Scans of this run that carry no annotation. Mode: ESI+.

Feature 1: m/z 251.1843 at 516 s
59.0498/33; 73.0288/2; 88.0760/3; 95.0864/2; 98.9844/9; 101.0599/11; 120.0567/5; 121.1005/2; 149.0229/100; 150.0268/5; 161.0961/3; 177.0545/4; 233.1905/3

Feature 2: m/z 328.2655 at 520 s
75.0266/100; 76.0262/2; 93.0369/37; 98.9844/50; 117.0731/18; 286.2191/9; 304.2292/22; 305.2325/3

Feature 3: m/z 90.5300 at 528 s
56.9654/12; 65.0394/5; 72.0813/100; 73.0653/8

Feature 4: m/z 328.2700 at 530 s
75.0265/100; 76.0261/4; 93.0368/28; 98.9843/35; 117.0729/29; 286.2190/16; 304.2288/22

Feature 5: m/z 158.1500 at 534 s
59.0497/1; 74.9740/1; 76.9335/2; 95.0858/2; 102.0914/26; 117.9592/7; 124.8669/1; 141.9329/1; 158.1534/100

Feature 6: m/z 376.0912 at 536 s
54.9441/3; 81.9834/3; 85.0650/3; 95.0859/3; 140.0781/3; 188.0338/11; 242.7868/4; 316.0701/100; 317.0740/12; 347.1134/5; 347.7660/3

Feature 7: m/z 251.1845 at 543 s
54.9869/2; 59.0498/36; 98.9845/13; 101.0602/15; 120.0577/5; 125.8455/3; 126.8541/3; 136.1717/3; 149.0229/100; 150.0271/4; 162.1005/4; 177.0556/3

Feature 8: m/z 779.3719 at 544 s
344.1009/11; 372.0964/100; 373.0997/11; 376.2589/4

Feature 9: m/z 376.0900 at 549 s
188.0338/6; 190.0494/3; 302.1855/2; 316.0707/100; 317.0737/14; 376.0917/7

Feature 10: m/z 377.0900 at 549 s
188.0338/7; 190.0495/4; 293.1836/2; 302.1849/2; 316.0707/100; 317.0737/32; 318.0763/3; 377.0956/2

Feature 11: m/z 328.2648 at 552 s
75.0266/100; 76.0261/3; 93.0369/36; 98.9845/22; 117.0731/21; 242.2298/3; 286.2189/11; 304.2294/18

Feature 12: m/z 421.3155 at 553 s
140.0375/12; 160.0347/5; 171.1375/8; 190.0110/5; 316.0709/38; 317.0746/8; 319.9298/6; 372.0970/7; 376.2581/100

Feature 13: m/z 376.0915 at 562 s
149.0595/12; 188.0337/12; 190.0493/2; 293.1849/2; 302.1875/4; 316.0703/100; 317.0737/15

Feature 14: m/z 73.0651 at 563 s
56.0500/22; 73.0653/100

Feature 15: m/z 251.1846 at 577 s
59.0498/37; 81.0704/3; 98.9843/9; 101.0601/17; 120.0571/5; 149.0229/100; 233.0824/6

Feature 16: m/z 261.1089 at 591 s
73.0052/11; 86.9131/10; 119.0450/12; 161.0957/22; 163.9056/13; 261.1084/100

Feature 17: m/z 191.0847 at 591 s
57.0705/3; 59.0498/31; 73.0652/3; 101.0601/3; 119.0491/9; 149.0231/43; 150.0264/72; 191.0850/100

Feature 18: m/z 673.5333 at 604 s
75.0266/100; 93.0370/36; 117.0729/43; 186.0533/4; 286.2195/14; 304.2298/27; 328.2645/7

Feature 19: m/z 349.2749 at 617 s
57.0706/3; 75.0266/72; 76.0261/25; 76.0300/7; 77.0234/100; 93.0371/21; 95.0335/36; 117.0730/4; 118.0722/4; 118.9733/5; 119.0701/22; 145.0651/5; 230.2103/30; 284.7211/4; 287.2219/4; 288.2186/54; 289.2212/14; 306.2279/82; 307.2327/18; 315.7862/5

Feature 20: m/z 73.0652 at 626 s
69.3358/18; 73.0654/100

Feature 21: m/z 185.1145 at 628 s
57.0705/2; 69.0453/44; 69.0704/2; 75.0266/56; 93.0369/20; 93.0703/2; 107.0855/3; 117.9797/7; 121.1011/3; 143.0631/100; 144.0656/5; 167.0991/71; 168.1010/3; 169.0785/10; 185.1117/52

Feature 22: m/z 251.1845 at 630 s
54.0504/5; 59.0497/40; 98.9844/13; 101.0601/8; 123.9947/7; 149.0230/100; 153.9018/6; 190.1252/6; 217.9322/6; 220.0139/6

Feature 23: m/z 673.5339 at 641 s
75.0265/100; 76.0262/3; 93.0368/29; 117.0729/36; 262.8669/2; 286.2192/13; 300.1870/2; 304.2288/22; 328.2660/8; 343.1847/2; 360.2386/4

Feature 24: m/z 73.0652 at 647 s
58.2052/43; 73.0652/100

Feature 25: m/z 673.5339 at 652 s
75.0266/100; 93.0368/30; 117.0729/33; 286.2184/12; 304.2289/24; 328.2638/9; 360.2368/2

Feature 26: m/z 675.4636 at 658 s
75.0266/100; 76.0259/11; 76.0300/3; 77.0233/3; 91.0542/3; 93.0370/24; 94.0366/3; 117.0731/32; 118.0764/3; 149.0227/6; 149.0591/3; 219.1755/5; 267.1217/86; 268.1256/6; 286.2200/6; 291.6861/4; 304.2296/15; 305.2323/12; 323.1832/63; 324.1883/11; 328.2665/3; 379.2438/3; 415.1730/20; 446.1229/3; 471.2359/11; 527.2942/5; 544.1639/4; 644.0028/4

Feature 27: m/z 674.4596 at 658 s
75.0266/100; 76.0261/4; 93.0369/25; 117.0730/35; 219.1741/3; 267.1220/38; 286.2188/15; 304.2291/21; 323.1835/29; 328.2644/11; 329.2679/3; 360.2385/3; 415.1744/12; 471.2364/6

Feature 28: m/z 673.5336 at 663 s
75.0265/100; 93.0369/28; 117.0729/39; 267.1231/3; 286.2185/11; 304.2288/24; 323.1837/3; 328.2640/11

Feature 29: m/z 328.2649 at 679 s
75.0266/100; 76.0262/3; 93.0368/33; 98.9843/16; 117.0730/19; 242.2301/4; 286.2190/12; 287.2210/3; 304.2290/19; 305.2340/2

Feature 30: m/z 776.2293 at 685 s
73.0473/93; 81.9813/5; 91.0578/42; 92.0129/5; 98.9748/4; 143.9320/6; 149.0449/35; 167.0549/20; 223.0632/50; 225.0428/13; 227.0220/9; 243.2867/6; 268.9787/29; 269.9773/6; 281.0512/33; 285.0088/88; 286.0106/10; 299.0593/75; 300.0646/8; 341.0166/25; 355.0678/100; 356.0712/11; 359.0275/47; 404.1117/7; 626.0882/6

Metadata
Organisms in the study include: Bacteria, Fungi
Mass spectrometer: Q Exactive Plus
Material: building material coupon swab
Setting: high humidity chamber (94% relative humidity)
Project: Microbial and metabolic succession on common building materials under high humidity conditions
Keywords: metabolomics, built environment
